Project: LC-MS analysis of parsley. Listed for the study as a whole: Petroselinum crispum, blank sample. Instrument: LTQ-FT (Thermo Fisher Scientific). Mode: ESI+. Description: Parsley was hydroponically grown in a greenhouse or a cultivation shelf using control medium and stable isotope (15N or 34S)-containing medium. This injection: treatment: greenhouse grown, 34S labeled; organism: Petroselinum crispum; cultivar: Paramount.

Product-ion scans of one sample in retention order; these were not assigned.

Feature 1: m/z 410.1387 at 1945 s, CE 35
m/z (Th):
392.2940 391.2068 281.1328 263.9506 263.1295 178.0972
Int.:
37.43 19.26 100.00 6.41 6.93 4.53

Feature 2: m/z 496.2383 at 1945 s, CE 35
m/z (Th):
486.9535 478.9712 478.1996 452.4197 442.5322 432.3753 411.1510 392.9097 378.3065 341.2112 335.4139 334.1947 332.1331 322.9950 316.2464 311.0794 300.1010 263.2493 257.2123 245.2099 229.0717 211.0670
Int.:
19.13 8.78 24.10 3.56 7.50 6.37 35.60 11.91 3.55 3.71 5.83 100.00 8.11 5.57 9.40 3.34 5.27 4.45 16.38 6.88 3.78 7.31

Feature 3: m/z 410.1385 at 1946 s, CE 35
m/z (Th):
392.2444 391.2801 281.0648 264.0356 263.0981 177.9969
Int.:
16.08 13.99 100.00 5.99 7.16 4.32

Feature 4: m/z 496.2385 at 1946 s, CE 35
m/z (Th):
487.3704 482.7003 479.2359 478.1191 471.2414 447.0582 436.9805 432.1991 421.1820 411.1101 407.1015 393.3550 380.3033 372.9537 367.0813 349.2121 334.1668 316.1339 303.1484 294.7768 257.1362 205.8195
Int.:
9.11 7.66 29.74 47.22 6.59 17.33 7.91 6.57 7.90 21.18 7.04 16.54 7.67 11.61 12.57 11.79 100.00 6.49 10.75 8.15 10.94 7.02

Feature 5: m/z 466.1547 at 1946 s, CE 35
m/z (Th):
305.1999 286.1991 285.1790 284.2286
Int.:
100.00 3.21 2.41 2.02

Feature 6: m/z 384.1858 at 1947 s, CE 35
m/z (Th):
367.2505 365.7685 356.9227 347.9272 341.0592 338.8998 322.3541 311.2955 310.2757 299.3336 294.8242 271.2800 265.9829 261.1646 252.1752 240.1059 222.1237 210.1924 180.1571 145.1590
Int.:
54.39 100.00 37.62 44.58 12.45 11.67 11.67 9.33 14.00 10.92 23.34 16.89 14.78 12.48 15.50 6.22 10.11 11.67 12.42 23.56

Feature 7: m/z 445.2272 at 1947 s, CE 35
m/z (Th):
437.3237 429.1008 428.1761 410.3198 400.4674 361.0687 357.0005 320.9624 317.2210 312.2327 299.9651 289.1332 284.1072 267.2919 245.0746 233.1544 212.1295 210.9597 174.9982 170.0201
Int.:
12.68 21.57 100.00 10.23 6.99 6.34 6.35 3.00 37.92 7.64 2.99 5.99 9.97 7.90 14.36 11.99 11.25 3.67 7.08 11.79

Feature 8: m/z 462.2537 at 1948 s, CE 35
m/z (Th):
445.0233 283.1421
Int.:
3.78 100.00

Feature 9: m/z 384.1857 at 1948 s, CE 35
m/z (Th):
375.3404 367.2832 349.0044 338.2579 312.0629 303.2789 301.0400 294.7455 282.3456 271.1424 263.2894 259.1501 254.3033 242.8017 221.9618 204.8978 203.9007 197.1674 191.8428 188.1497 168.1028 133.0417
Int.:
25.73 100.00 9.81 10.78 9.84 19.29 16.61 59.13 52.64 20.46 15.66 13.62 17.61 28.03 72.41 19.85 11.72 15.67 8.83 16.72 11.78 30.91

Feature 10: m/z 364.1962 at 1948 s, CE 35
m/z (Th):
346.2972 337.0241 336.2977 329.0809 318.3769 315.8817 311.2723 294.2142 282.8595 280.9745 277.2986 274.2918 271.0614 270.0723 268.2893 261.9381 216.2479 202.1277 183.7956 166.1459 162.1241 148.9112
Int.:
100.00 25.07 11.80 16.04 18.36 27.61 24.48 13.50 29.59 36.91 19.18 12.67 12.68 12.72 36.11 11.00 33.03 92.38 13.23 9.31 10.14 11.15

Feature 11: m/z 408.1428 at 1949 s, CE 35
m/z (Th):
391.1882 390.1036 279.0366 262.0387 261.0542 175.9926
Int.:
2.90 2.20 100.00 9.47 6.35 5.50

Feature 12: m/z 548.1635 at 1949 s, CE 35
m/z (Th):
530.1416 529.2355 512.5494 511.7021 510.9062 502.1522 494.8901 494.0612 492.6703 476.9764 386.1418 371.3217 336.8568 336.2048 335.3125 319.0976 309.3203 301.0735 300.2692 217.1885 215.0534 172.9967
Int.:
9.97 2.93 100.00 7.78 4.12 2.55 15.39 3.94 2.09 7.18 6.04 4.74 23.29 15.66 2.74 27.08 4.11 2.19 2.11 2.15 7.87 4.19

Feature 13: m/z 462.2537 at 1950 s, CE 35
m/z (Th):
444.9780 283.0980
Int.:
4.17 100.00

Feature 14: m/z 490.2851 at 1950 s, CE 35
m/z (Th):
283.1328 177.0862
Int.:
100.00 2.89

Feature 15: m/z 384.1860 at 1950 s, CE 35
m/z (Th):
369.2309 367.3031 362.1196 357.2723 354.1776 349.1354 337.8834 324.6520 323.1446 318.3036 294.9549 282.2847 245.1814 223.0045 222.1471 219.0923 204.9995 203.0191 187.1300 186.0418 163.1650 129.8842
Int.:
28.39 42.19 15.32 10.75 10.01 21.62 10.85 8.41 8.33 21.59 100.00 32.69 26.07 7.95 28.00 24.49 13.77 11.56 31.52 9.19 7.96 13.23

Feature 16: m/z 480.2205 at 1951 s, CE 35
m/z (Th):
395.1191 377.2758 333.2321 248.2061
Int.:
100.00 52.69 4.63 12.23

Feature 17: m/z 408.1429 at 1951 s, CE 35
m/z (Th):
391.2906 389.9994 279.1620 262.0963 261.2275 243.9382 176.0313
Int.:
2.96 3.31 100.00 7.03 8.37 2.07 5.51

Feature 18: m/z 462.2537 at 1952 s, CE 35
m/z (Th):
445.0077 283.1240
Int.:
3.62 100.00

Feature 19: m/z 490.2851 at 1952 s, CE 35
m/z (Th):
283.1605 177.0311
Int.:
100.00 2.92

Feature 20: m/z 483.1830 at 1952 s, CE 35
m/z (Th):
465.4053 464.1560 447.2008 446.2812 439.1888 438.0666 398.0727 397.1826 396.2984 395.3532 380.2838 379.3801 361.8315 334.0365 326.3417 321.1256 320.1454 280.2813 267.1896 262.9564 262.1636 221.0594
Int.:
31.35 51.17 7.38 8.32 28.54 16.65 18.64 100.00 25.15 9.63 15.64 30.32 6.67 5.67 5.69 91.65 20.26 30.32 5.78 10.03 10.14 6.38

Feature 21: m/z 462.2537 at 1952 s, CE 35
m/z (Th):
446.0194 445.2444 284.1530 283.2899
Int.:
8.06 5.36 100.00 74.32

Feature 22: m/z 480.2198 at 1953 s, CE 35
m/z (Th):
395.1039 377.2372 333.1408 248.1260
Int.:
100.00 54.83 5.13 10.24

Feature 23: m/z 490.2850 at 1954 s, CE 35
m/z (Th):
283.2307 177.0540
Int.:
100.00 2.65

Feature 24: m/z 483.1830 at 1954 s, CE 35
m/z (Th):
474.8858 466.3001 465.2003 464.2614 446.7467 439.3448 438.2912 403.7452 398.2613 397.0756 396.2911 395.4217 394.6947 380.2469 379.3201 378.2477 377.2162 321.1993 280.2669 263.2637 249.2494 248.2127
Int.:
6.21 3.61 21.23 42.26 4.35 18.27 6.96 5.32 9.49 100.00 17.74 4.81 3.17 5.91 51.03 13.94 4.52 32.74 14.15 6.01 4.51 5.85

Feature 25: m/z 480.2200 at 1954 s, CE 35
m/z (Th):
395.0726 377.2243 333.1976 248.1599
Int.:
100.00 51.37 3.81 10.36

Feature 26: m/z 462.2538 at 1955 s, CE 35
m/z (Th):
445.9857 445.2348 284.2008 283.1629
Int.:
5.16 5.70 100.00 62.35

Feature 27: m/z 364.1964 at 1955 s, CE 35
m/z (Th):
346.8506 346.1225 336.9594 335.7965 321.1657 319.1677 318.1460 317.3227 310.9156 301.2103 296.1566 295.2333 293.2152 257.1741 223.8357 217.1193 202.0676 201.0224 156.8052 150.1049 148.0039 125.1160
Int.:
16.54 100.00 9.94 5.96 8.43 7.73 34.11 5.98 5.98 6.32 9.84 6.74 16.92 3.88 5.31 6.42 65.97 6.63 4.17 4.22 5.85 18.97

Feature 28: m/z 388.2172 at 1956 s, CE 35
m/z (Th):
370.6767 209.0423
Int.:
3.45 100.00

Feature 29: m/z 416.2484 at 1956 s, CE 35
m/z (Th):
209.0494 133.0666
Int.:
100.00 2.83

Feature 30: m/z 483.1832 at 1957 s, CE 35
m/z (Th):
466.0039 465.2390 464.2479 447.3767 439.1776 438.5322 437.2287 436.4271 404.8705 398.1378 397.2617 395.0884 380.1768 379.2021 378.3165 365.2310 335.2257 321.1666 320.1197 319.2048 280.1383 248.0961
Int.:
6.42 59.67 28.86 8.69 42.68 6.63 9.52 4.50 4.27 27.08 100.00 21.11 15.01 65.23 20.96 5.38 5.19 54.64 20.92 12.83 8.43 9.52

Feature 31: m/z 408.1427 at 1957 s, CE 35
m/z (Th):
391.1896 390.2285 364.2499 363.1803 279.0058 262.0719 261.0695 243.9449 176.0430
Int.:
2.49 3.57 13.21 4.75 100.00 8.98 7.73 2.11 6.48

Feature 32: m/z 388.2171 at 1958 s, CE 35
m/z (Th):
370.8636 209.1586
Int.:
2.68 100.00

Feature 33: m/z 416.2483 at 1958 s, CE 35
m/z (Th):
209.0252 133.1049
Int.:
100.00 2.36

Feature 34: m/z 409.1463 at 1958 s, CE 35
m/z (Th):
391.2825 390.3189 365.1961 364.2116 280.1046 279.0350 262.1506 261.0274 247.1811 176.0517
Int.:
12.62 4.72 8.97 8.12 14.49 100.00 7.31 5.15 3.67 3.73

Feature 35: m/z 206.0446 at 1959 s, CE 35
m/z (Th):
187.9287
Int.:
100.00

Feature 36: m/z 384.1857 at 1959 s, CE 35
m/z (Th):
379.2059 375.7047 374.3047 368.0745 367.1269 357.3104 355.0627 341.2441 339.2799 327.1711 325.3512 318.7869 296.0294 294.7108 271.0891 258.9052 245.0800 240.9002 239.1072 223.1490 206.0808 195.0693
Int.:
8.29 7.43 8.94 21.28 100.00 11.02 12.23 15.04 12.49 8.55 12.57 8.02 19.23 26.64 6.13 17.58 13.02 9.03 6.06 37.74 7.34 5.61

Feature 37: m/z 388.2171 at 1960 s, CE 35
m/z (Th):
370.9626 209.1592
Int.:
2.07 100.00

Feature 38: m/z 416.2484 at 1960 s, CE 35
m/z (Th):
209.0738 133.0574
Int.:
100.00 2.31

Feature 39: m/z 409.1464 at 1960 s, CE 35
m/z (Th):
391.1828 390.1753 365.0950 364.1610 280.0726 279.0662 262.0681 261.1064 247.1141 175.9492
Int.:
13.59 5.55 13.50 11.60 8.67 100.00 6.49 4.53 3.05 5.99

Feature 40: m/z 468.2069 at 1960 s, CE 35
m/z (Th):
453.3716 451.3185 450.0134 432.2225 424.3256 414.1090 403.7343 397.0244 396.2900 393.3706 307.2361 306.2030 305.2024 291.9124 288.9973 287.1902 286.1943 261.1116 253.0264 173.9279 145.0576 137.0282
Int.:
5.32 3.10 24.96 15.54 3.75 8.57 5.19 9.10 15.23 4.72 8.61 97.75 100.00 3.88 3.53 5.87 3.56 4.73 4.22 2.93 6.30 3.84

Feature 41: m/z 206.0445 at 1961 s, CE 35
m/z (Th):
187.9399 160.0755
Int.:
100.00 2.18

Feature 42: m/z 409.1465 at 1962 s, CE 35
m/z (Th):
391.2259 390.1805 365.2126 364.1769 333.1405 280.1589 279.0562 262.0717 261.0189 247.2026 176.1988
Int.:
12.36 4.61 16.91 14.78 2.33 10.16 100.00 9.18 3.60 4.00 2.69

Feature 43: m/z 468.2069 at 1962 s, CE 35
m/z (Th):
461.6758 450.1642 432.8437 429.4429 424.1522 405.4371 397.1767 393.3495 379.2071 378.1364 366.9030 352.1899 350.3471 346.3119 309.0448 306.1905 305.3141 298.2142 285.9352 278.2448 277.1763 152.1113
Int.:
3.35 25.49 3.82 3.03 2.78 4.76 4.87 3.37 6.27 6.13 12.02 5.17 2.78 2.91 3.65 89.84 100.00 4.41 3.38 4.72 3.69 2.77

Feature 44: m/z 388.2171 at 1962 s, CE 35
m/z (Th):
345.1141 333.1541 210.1488 209.0679
Int.:
3.73 13.60 100.00 74.37

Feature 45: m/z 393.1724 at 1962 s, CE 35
m/z (Th):
245.1058 232.2122 231.0740
Int.:
4.17 2.65 100.00

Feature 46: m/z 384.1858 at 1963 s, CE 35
m/z (Th):
368.8508 368.1303 367.3158 358.7615 350.9919 350.3721 342.2928 340.4151 332.9538 326.3856 319.9989 315.0647 314.2502 284.2195 231.0502 229.0541 224.2488 218.1770 213.0881 195.2078 126.9434 120.9627
Int.:
17.58 7.29 4.55 2.67 100.00 19.54 2.65 25.71 70.70 31.13 5.83 7.92 11.10 4.53 49.24 9.91 2.74 2.19 19.41 3.20 5.23 19.07

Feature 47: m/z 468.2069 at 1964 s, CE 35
m/z (Th):
450.2222 449.2593 432.2887 430.6747 425.2058 424.3597 419.0550 415.8204 414.9623 414.1425 408.4984 397.2850 396.4689 389.0235 379.1306 356.0317 327.1818 306.2266 305.1128 249.0372 209.2443 166.9968
Int.:
56.05 6.19 19.96 6.74 11.00 14.45 6.88 6.93 26.03 9.72 16.92 11.35 20.61 6.85 8.41 10.84 6.12 100.00 20.92 6.53 7.59 6.32

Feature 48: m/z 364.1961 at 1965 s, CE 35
m/z (Th):
356.4420 350.3941 348.0721 347.2419 336.8078 333.3121 330.2645 329.2804 322.9045 320.1650 301.2242 289.2473 283.1805 263.0180 259.1790 247.1765 214.2683 204.8280 203.1079 173.9700 167.0109 139.0448
Int.:
9.19 8.85 13.77 100.00 4.23 7.38 5.61 33.76 8.12 9.84 5.62 3.23 8.84 6.30 8.42 7.76 18.60 3.55 6.71 4.95 4.61 3.88

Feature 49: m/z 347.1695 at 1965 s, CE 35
m/z (Th):
338.2326 329.1020 323.7312 311.1854 305.2048 303.0298 301.2010 289.1476 286.9917 266.1575 245.0888 243.1117 233.0756 190.9534 185.1237 172.9462 167.0508 157.0385 148.9880 139.1016 127.0111 109.0279
Int.:
5.17 100.00 4.51 88.33 18.90 5.06 10.48 7.73 50.10 6.09 7.97 5.04 12.06 8.84 55.71 14.17 20.64 17.36 6.99 34.52 16.37 6.38

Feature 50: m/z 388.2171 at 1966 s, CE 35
m/z (Th):
371.6749 345.1348 333.1720 210.1411 209.0781
Int.:
7.09 3.52 4.21 100.00 81.69

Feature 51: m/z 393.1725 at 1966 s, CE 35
m/z (Th):
232.0746 231.0912
Int.:
2.89 100.00

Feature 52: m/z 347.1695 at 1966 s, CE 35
m/z (Th):
338.1029 329.1713 311.1792 305.1881 303.0692 301.2093 289.1437 287.0438 251.0267 245.2213 243.2151 202.9416 186.8816 184.9500 173.0755 167.0519 157.0220 144.9379 139.0622 127.0379 121.0571 109.0589
Int.:
13.90 100.00 55.18 4.76 10.44 17.14 14.67 52.34 3.98 6.43 4.04 6.62 3.91 51.61 3.84 20.28 25.71 3.86 27.27 14.09 5.58 8.31

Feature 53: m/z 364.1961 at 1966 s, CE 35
m/z (Th):
347.1731 342.7503 338.3088 336.9052 329.2204 322.9581 318.9488 315.3538 307.1948 283.3412 277.6952 237.2255 203.2228 189.1375 185.0575 181.0580 118.9190
Int.:
100.00 3.85 7.64 5.40 6.94 3.67 10.29 2.98 9.46 3.15 8.72 2.11 10.53 5.40 4.02 5.40 2.98

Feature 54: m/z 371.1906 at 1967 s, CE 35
m/z (Th):
355.2321 353.1903 334.9324 327.2921 325.2939 323.1926 299.1717 295.0710 283.0498 269.1624 241.0688 230.9334 216.0127 209.1071 205.1393 202.9976 191.1176 189.1869 187.0489 146.0621 134.9868 133.0720
Int.:
4.33 100.00 6.90 8.26 18.75 5.39 10.55 5.36 7.62 5.66 5.03 4.77 3.33 17.05 2.90 44.34 10.22 3.12 3.31 3.74 4.16 7.96

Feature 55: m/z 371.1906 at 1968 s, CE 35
m/z (Th):
353.1095 335.0792 328.3064 327.1896 325.1369 310.7504 309.8715 307.2151 305.2306 287.2360 270.1255 269.2164 264.9100 239.8932 217.0773 208.9850 203.0302 200.9601 193.0763 181.1616 167.1918 133.1410
Int.:
100.00 5.18 2.91 8.48 4.96 3.06 3.40 5.87 2.37 4.03 5.41 17.32 6.71 2.66 5.46 9.58 39.84 3.09 2.82 4.54 4.46 7.81

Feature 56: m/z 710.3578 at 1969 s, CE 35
m/z (Th):
698.3325 691.9909 680.3571 630.0084 619.7792 604.1097 593.3483 578.0593 564.5152 563.6848 548.1063 544.0284 540.2630 531.2186 517.1647 505.0483 431.2872 419.3088 353.7348 313.0778 250.1798 206.0824
Int.:
46.17 100.00 23.60 20.98 15.73 14.43 33.72 21.24 18.37 25.88 18.38 27.56 31.10 27.00 31.47 27.93 17.02 17.03 32.76 29.91 30.18 31.27

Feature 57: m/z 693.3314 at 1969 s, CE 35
m/z (Th):
676.2055 674.6434 662.9005 658.7869 649.3201 635.3188 612.3723 607.8071 595.0652 563.8968 531.3177 513.0532 507.7256 466.4172 461.2567 456.1752 449.1355 447.2320 408.7708 399.2202 398.0879 308.7079
Int.:
55.57 37.57 60.50 35.21 23.95 47.88 33.52 36.99 66.31 36.89 26.95 62.99 100.00 25.56 32.52 23.99 33.50 41.09 44.19 40.28 25.02 30.15

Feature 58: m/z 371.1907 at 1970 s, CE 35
m/z (Th):
355.3628 353.2611 347.7557 343.1998 325.1066 324.1341 323.1617 319.9348 316.8848 299.2232 297.1417 292.9716 265.1033 259.2917 239.1544 209.1163 207.2384 202.9098 190.9888 176.9569 163.1988 142.9876
Int.:
5.13 100.00 5.34 12.08 12.50 9.79 13.01 5.71 6.95 8.39 9.57 4.10 5.96 6.16 4.47 7.17 4.34 51.90 14.16 9.63 3.92 3.96

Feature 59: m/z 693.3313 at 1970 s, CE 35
m/z (Th):
675.1862 661.5443 657.2530 644.7838 640.0554 618.2289 611.3659 558.2473 541.8826 540.5168 506.4916 502.8961 495.3403 489.4026 480.9804 403.9648 401.4275 396.2999 381.2105 380.2572 347.1923 321.8776
Int.:
67.14 34.62 51.90 43.19 34.79 45.73 34.67 100.00 45.41 44.90 47.73 34.69 60.06 41.26 28.17 51.17 57.81 28.08 33.96 36.62 56.35 32.50

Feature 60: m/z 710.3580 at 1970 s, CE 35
m/z (Th):
692.3297 682.1575 674.3907 666.4756 661.8036 658.4559 625.6871 617.4370 578.2869 548.1392 525.8572 524.9886 512.9250 479.0921 460.0090 432.9290 422.1373 401.0497 362.7789 341.3965 320.7643 312.8863
Int.:
100.00 12.70 13.62 53.86 31.93 10.37 15.20 19.75 11.98 23.69 14.97 16.78 10.41 10.41 10.15 9.66 10.10 18.90 16.77 17.58 32.50 14.90

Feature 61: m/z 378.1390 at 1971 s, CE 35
m/z (Th):
360.3412 342.8818 336.3173 335.2906 334.3524 333.6856 332.1781 331.0243 320.7404 318.0396 315.9636 290.2368 277.2296 276.2374 274.2644 271.8984 248.9319 231.1595 216.1184 215.1754 204.9026 185.0348
Int.:
73.34 9.75 9.87 14.45 100.00 35.79 23.91 10.44 12.01 9.39 22.20 10.13 14.87 41.55 11.57 15.49 47.05 46.92 9.73 12.60 27.12 10.00

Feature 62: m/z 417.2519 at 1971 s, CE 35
m/z (Th):
399.2047 210.1187 209.0678
Int.:
2.29 79.69 100.00

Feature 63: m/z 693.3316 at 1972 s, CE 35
m/z (Th):
676.2648 675.0286 657.5417 617.6232 612.5389 606.8199 568.6911 561.1294 531.9752 530.4673 513.1683 501.4311 499.0366 494.2371 441.9058 395.8654 378.2207 370.3653 347.2726 333.1003 257.2812 256.1170
Int.:
14.15 100.00 24.98 24.95 14.79 26.44 30.32 33.20 41.06 18.16 17.90 28.00 24.94 19.25 19.21 16.17 13.79 20.21 13.15 12.15 14.14 17.16
